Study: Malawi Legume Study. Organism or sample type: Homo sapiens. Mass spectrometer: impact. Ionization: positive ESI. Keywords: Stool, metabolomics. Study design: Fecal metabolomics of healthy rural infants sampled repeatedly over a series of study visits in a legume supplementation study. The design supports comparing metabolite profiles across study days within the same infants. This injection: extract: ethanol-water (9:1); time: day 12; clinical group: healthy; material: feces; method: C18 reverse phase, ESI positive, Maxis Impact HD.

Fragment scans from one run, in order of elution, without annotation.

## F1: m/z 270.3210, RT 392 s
80.949 (5), 97.104 (6), 111.121 (4), 160.084 (7), 163.152 (7), 213.173 (5), 259.138 (9), 266.135 (5), 270.322 (100)

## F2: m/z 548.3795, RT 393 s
104.110 (36), 121.107 (9), 125.001 (13), 184.079 (94), 237.112 (12), 267.126 (9), 367.235 (13), 399.796 (9), 461.239 (12), 462.270 (10), 481.022 (11), 545.359 (10), 546.500 (18), 548.381 (100)

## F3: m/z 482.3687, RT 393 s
86.099 (6), 104.111 (40), 125.005 (8), 184.077 (35), 308.308 (5), 310.314 (4), 313.281 (8), 339.300 (13), 340.297 (8), 341.314 (16), 342.319 (6), 480.308 (11), 480.356 (25), 482.369 (100)

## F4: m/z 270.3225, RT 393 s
85.033 (11), 104.112 (5), 145.100 (6), 161.113 (5), 172.956 (5), 190.087 (5), 203.117 (4), 233.081 (3), 238.152 (5), 251.174 (5), 251.243 (5), 270.322 (100)

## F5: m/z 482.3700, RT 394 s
86.097 (3), 104.110 (42), 105.112 (4), 125.003 (9), 184.078 (14), 310.320 (2), 313.282 (8), 339.298 (8), 340.298 (6), 341.315 (18), 342.273 (4), 464.330 (3), 480.357 (11), 482.370 (100)

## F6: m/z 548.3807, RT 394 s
86.099 (10), 104.109 (24), 133.105 (7), 136.935 (6), 167.091 (7), 184.046 (7), 184.079 (100), 221.170 (9), 295.156 (6), 337.271 (6), 461.269 (7), 473.201 (9), 491.216 (6), 548.386 (89)

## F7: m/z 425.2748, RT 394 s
80.950 (7), 85.031 (74), 86.033 (8), 97.058 (8), 153.130 (9), 170.101 (7), 205.164 (8), 256.205 (9), 265.252 (8), 337.228 (8), 349.237 (8), 355.222 (18), 369.293 (9), 425.277 (100)

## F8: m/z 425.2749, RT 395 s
85.031 (25), 147.122 (2), 231.085 (2), 299.246 (3), 317.920 (2), 337.216 (2), 367.196 (5), 367.293 (5), 373.232 (2), 382.018 (2), 405.365 (2), 422.767 (4), 423.265 (2), 425.274 (100)

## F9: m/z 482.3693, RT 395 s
104.110 (55), 105.114 (5), 125.005 (17), 184.077 (31), 185.085 (10), 313.280 (14), 339.294 (23), 340.300 (5), 341.310 (35), 342.319 (10), 367.203 (7), 464.326 (6), 480.345 (6), 482.370 (100)

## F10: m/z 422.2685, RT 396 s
85.032 (73), 95.076 (35), 135.119 (48), 149.016 (42), 177.120 (60), 184.108 (65), 185.107 (37), 222.128 (35), 242.081 (40), 296.006 (45), 318.227 (36), 365.214 (55), 420.232 (42), 422.268 (100)

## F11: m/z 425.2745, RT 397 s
85.031 (32), 127.043 (4), 137.104 (3), 260.127 (4), 270.157 (3), 273.917 (3), 281.141 (4), 337.207 (4), 348.018 (3), 365.205 (5), 365.257 (3), 367.282 (5), 383.146 (3), 425.277 (100)

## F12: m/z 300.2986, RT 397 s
85.103 (6), 95.088 (6), 97.105 (5), 105.078 (5), 109.104 (5), 141.135 (11), 179.176 (4), 228.989 (7), 263.242 (9), 282.289 (6), 283.263 (15), 283.294 (5), 284.281 (8), 300.299 (100)

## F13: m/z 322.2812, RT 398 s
166.025 (2), 171.121 (4), 193.963 (2), 203.031 (3), 211.176 (2), 233.116 (3), 275.017 (2), 280.265 (2), 303.057 (2), 305.253 (3), 312.023 (3), 317.804 (2), 320.260 (3), 322.278 (100)

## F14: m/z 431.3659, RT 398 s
83.086 (11), 95.088 (11), 147.066 (11), 151.079 (100), 185.969 (14), 200.977 (11), 219.182 (11), 221.124 (21), 242.117 (11), 299.196 (11), 337.214 (20), 411.215 (14), 429.381 (12), 431.361 (86)

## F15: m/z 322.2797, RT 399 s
95.090 (2), 143.026 (2), 171.084 (1), 179.147 (1), 210.977 (2), 233.159 (1), 234.901 (1), 257.188 (1), 319.164 (1), 320.664 (1), 322.280 (100)

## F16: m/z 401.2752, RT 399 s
85.032 (7), 119.087 (3), 143.090 (4), 161.136 (3), 163.157 (3), 169.109 (3), 171.118 (3), 209.135 (3), 226.182 (3), 311.250 (6), 398.770 (5), 399.266 (8), 399.317 (39), 401.277 (100)

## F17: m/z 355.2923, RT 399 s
81.074 (29), 95.089 (22), 109.106 (20), 123.119 (12), 133.104 (13), 165.166 (11), 175.151 (11), 245.232 (57), 246.239 (19), 263.243 (100), 264.249 (15), 337.283 (55), 338.283 (12), 355.291 (45)

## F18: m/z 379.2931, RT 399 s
95.089 (6), 119.091 (6), 121.106 (6), 159.124 (5), 161.136 (6), 175.152 (7), 185.137 (6), 189.129 (5), 203.188 (9), 269.233 (6), 287.246 (16), 288.248 (13), 377.275 (100), 379.293 (22)

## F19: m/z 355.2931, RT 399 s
81.073 (10), 83.088 (11), 95.088 (10), 121.104 (8), 123.121 (19), 149.137 (9), 161.137 (9), 245.234 (55), 246.235 (14), 263.244 (100), 264.248 (21), 337.283 (59), 338.288 (16), 355.290 (33)

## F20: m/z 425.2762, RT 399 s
85.030 (2), 97.105 (1), 116.076 (1), 152.079 (1), 287.695 (1), 309.297 (1), 349.160 (1), 355.230 (1), 367.306 (1), 374.267 (1), 374.761 (1), 417.463 (1), 423.341 (1), 425.277 (100)

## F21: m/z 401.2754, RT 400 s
85.031 (2), 135.079 (2), 145.105 (2), 147.117 (2), 149.134 (1), 171.120 (1), 211.150 (1), 213.159 (1), 215.194 (2), 283.215 (1), 293.234 (2), 311.243 (3), 399.318 (18), 401.276 (100)

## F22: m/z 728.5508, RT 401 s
131.005 (3), 149.017 (2), 206.131 (3), 243.149 (9), 319.203 (3), 337.214 (12), 374.268 (54), 374.769 (27), 375.271 (9), 377.276 (100), 378.278 (17), 551.409 (16), 551.912 (12), 552.413 (5)

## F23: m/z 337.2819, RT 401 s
79.057 (1), 81.072 (3), 83.089 (2), 95.089 (4), 107.089 (1), 109.106 (3), 121.104 (1), 133.104 (1), 135.120 (1), 137.137 (1), 149.136 (1), 161.137 (1), 263.244 (1), 337.282 (100)

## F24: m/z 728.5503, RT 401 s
131.007 (2), 197.125 (3), 206.134 (2), 243.152 (8), 337.213 (8), 338.219 (2), 374.267 (54), 374.770 (23), 375.271 (9), 377.275 (100), 378.279 (16), 551.409 (17), 551.909 (13), 552.411 (6)

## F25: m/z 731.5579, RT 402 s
184.077 (3), 243.150 (4), 337.212 (4), 374.268 (28), 374.769 (16), 375.271 (4), 377.275 (100), 378.280 (21), 379.280 (4), 551.406 (8), 551.916 (8), 552.410 (2), 552.907 (2)

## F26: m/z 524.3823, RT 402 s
88.042 (4), 104.108 (4), 106.054 (7), 125.003 (3), 173.027 (4), 184.079 (100), 185.087 (5), 327.211 (7), 341.312 (15), 342.318 (4), 355.222 (3), 421.281 (4), 522.371 (13), 524.383 (35)

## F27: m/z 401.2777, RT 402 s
83.086 (2), 85.033 (4), 95.088 (3), 108.087 (2), 144.057 (2), 154.951 (2), 254.228 (2), 264.161 (2), 281.091 (3), 337.214 (3), 374.264 (2), 399.222 (4), 399.318 (26), 401.275 (100)

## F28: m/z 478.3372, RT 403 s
89.060 (8), 104.111 (35), 184.078 (36), 216.067 (11), 291.175 (10), 306.319 (11), 308.268 (9), 310.318 (18), 339.297 (36), 341.313 (100), 381.284 (10), 433.292 (10), 464.327 (19), 476.293 (10)

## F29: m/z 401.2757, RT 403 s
85.031 (4), 101.096 (1), 133.969 (2), 136.935 (1), 147.119 (2), 181.112 (2), 264.265 (1), 317.210 (3), 329.170 (1), 339.216 (1), 398.761 (2), 399.223 (3), 399.315 (27), 401.277 (100)

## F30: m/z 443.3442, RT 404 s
155.015 (4), 190.956 (2), 251.243 (2), 291.153 (2), 315.232 (2), 316.242 (2), 335.204 (2), 337.285 (3), 377.275 (10), 385.247 (2), 394.239 (2), 409.217 (3), 441.340 (3), 443.345 (100)
